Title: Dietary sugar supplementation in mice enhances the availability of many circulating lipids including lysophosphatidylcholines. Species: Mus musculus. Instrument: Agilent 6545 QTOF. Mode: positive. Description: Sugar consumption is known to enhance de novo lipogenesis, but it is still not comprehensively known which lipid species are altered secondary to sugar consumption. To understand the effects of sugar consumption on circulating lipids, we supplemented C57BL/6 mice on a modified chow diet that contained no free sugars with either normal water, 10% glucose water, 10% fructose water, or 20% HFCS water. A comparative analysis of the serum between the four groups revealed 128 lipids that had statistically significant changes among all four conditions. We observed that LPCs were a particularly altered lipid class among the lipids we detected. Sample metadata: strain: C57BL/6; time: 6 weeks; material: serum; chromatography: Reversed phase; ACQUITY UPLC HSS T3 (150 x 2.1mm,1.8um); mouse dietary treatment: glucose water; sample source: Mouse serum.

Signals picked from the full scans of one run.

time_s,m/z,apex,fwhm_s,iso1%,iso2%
803,936.6,2.7e2,6,-,-
803,214.9,3.3e2,2,-,-
804,814.8,3.3e2,7,-,-
805,616.5,3.7e2,30,-,-
809,457.3,3.5e2,9,-,-
809,836.8,3.1e2,6,-,-
810,456.8,4.2e2,9,-,-
810,528.4,3.7e2,52,-,-
810,839.1,3.3e2,5,-,-
811,838.6,4.2e2,12,-,-
812,752.6,4.2e2,25,-,-
812,420.3,4.1e2,24,-,-
812,704.5,3.0e2,6,-,-
813,236.9,3.8e2,12,-,-
813,484.4,3.2e2,6,-,-
814,419.3,1.4e3,15,-,-
814,660.5,3.9e2,36,-,-
815,506.4,1.5e3,24,43,-
816,441.3,1.6e3,28,36,-
816,520.4,6.4e2,21,-,-
817,716.4,3.3e2,9,-,-
818,848.5,3.9e2,35,-,-
819,792.8,2.6e2,7,-,-
821,751.6,6.4e2,6,-,-
821,484.4,3.0e2,8,-,-
822,1372.8,9.0e2,6,76,-
822,1394.8,1.1e3,6,64,-
823,704.5,2.6e2,4,-,-
824,719.9,3.3e2,4,-,-
825,579.5,1.2e3,6,-,-
826,708.6,3.6e2,17,-,-
827,580.5,4.8e2,5,-,-
827,423.3,4.6e2,5,-,-
827,352.9,3.1e2,22,-,-
828,283.3,8.3e2,24,-,-
828,374.9,3.5e2,16,-,-
829,572.4,4.3e2,50,-,-
830,760.5,3.7e2,12,-,-
830,482.5,4.4e2,23,-,-
830,716.4,4.0e2,16,-,-
